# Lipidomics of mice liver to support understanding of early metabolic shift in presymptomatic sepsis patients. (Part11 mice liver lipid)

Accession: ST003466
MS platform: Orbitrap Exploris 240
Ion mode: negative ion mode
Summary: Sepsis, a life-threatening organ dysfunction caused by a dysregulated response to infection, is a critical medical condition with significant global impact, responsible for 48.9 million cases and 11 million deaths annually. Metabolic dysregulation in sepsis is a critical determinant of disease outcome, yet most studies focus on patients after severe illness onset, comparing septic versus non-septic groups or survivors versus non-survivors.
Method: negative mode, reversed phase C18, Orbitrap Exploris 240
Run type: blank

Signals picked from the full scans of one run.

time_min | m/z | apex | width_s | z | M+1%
20.88 | 447.917 | 3.1e4 | 7 | - | -
20.88 | 340.899 | 2.9e4 | 9 | - | -
20.90 | 452.884 | 4.8e4 | 34 | - | -
20.90 | 631.824 | 4.3e4 | 8 | - | -
20.90 | 349.912 | 3.6e4 | 5 | - | -
20.90 | 567.905 | 3.2e4 | 9 | - | -
20.91 | 554.890 | 5.2e4 | 10 | - | -
20.92 | 504.135 | 5.1e4 | 5 | - | -
20.92 | 747.804 | 4.5e4 | 9 | - | -
20.93 | 386.861 | 4.4e4 | 13 | - | -
20.93 | 574.848 | 4.4e4 | 6 | - | -
20.94 | 792.786 | 5.6e4 | 16 | - | -
20.94 | 506.861 | 3.5e4 | 5 | - | -
20.94 | 200.940 | 3.1e4 | 7 | - | -
20.95 | 715.847 | 5.2e4 | 36 | - | -
20.95 | 206.942 | 4.6e4 | 63 | - | -
20.97 | 429.859 | 4.4e4 | 15 | - | -
20.98 | 722.786 | 5.6e4 | 62 | - | -
20.98 | 993.748 | 5.0e4 | 5 | - | -
20.99 | 512.927 | 5.5e4 | 54 | - | -
20.99 | 709.836 | 5.2e4 | 7 | - | -
20.99 | 651.876 | 5.1e4 | 5 | - | -
20.99 | 217.865 | 4.8e4 | 7 | - | -
21.02 | 286.922 | 4.3e4 | 9 | - | -
21.04 | 328.904 | 5.4e4 | 9 | - | -
21.04 | 398.886 | 4.6e4 | 8 | - | -
21.06 | 990.743 | 5.6e4 | 11 | - | -
21.06 | 682.818 | 4.1e4 | 9 | - | -
21.07 | 393.893 | 5.4e4 | 6 | - | -
21.07 | 788.783 | 5.3e4 | 3 | - | -
21.08 | 516.838 | 5.7e4 | 4 | - | -
21.08 | 312.876 | 5.6e4 | 5 | - | -
21.08 | 326.904 | 4.2e4 | 7 | - | -
21.10 | 662.780 | 5.1e4 | 7 | - | -
21.10 | 940.738 | 5.1e4 | 3 | - | -
21.10 | 796.799 | 5.0e4 | 5 | - | -
21.10 | 866.741 | 4.8e4 | 10 | - | -
21.10 | 200.940 | 4.1e4 | 10 | - | -
21.11 | 464.836 | 5.6e4 | 7 | - | -
21.11 | 736.783 | 5.6e4 | 5 | - | -
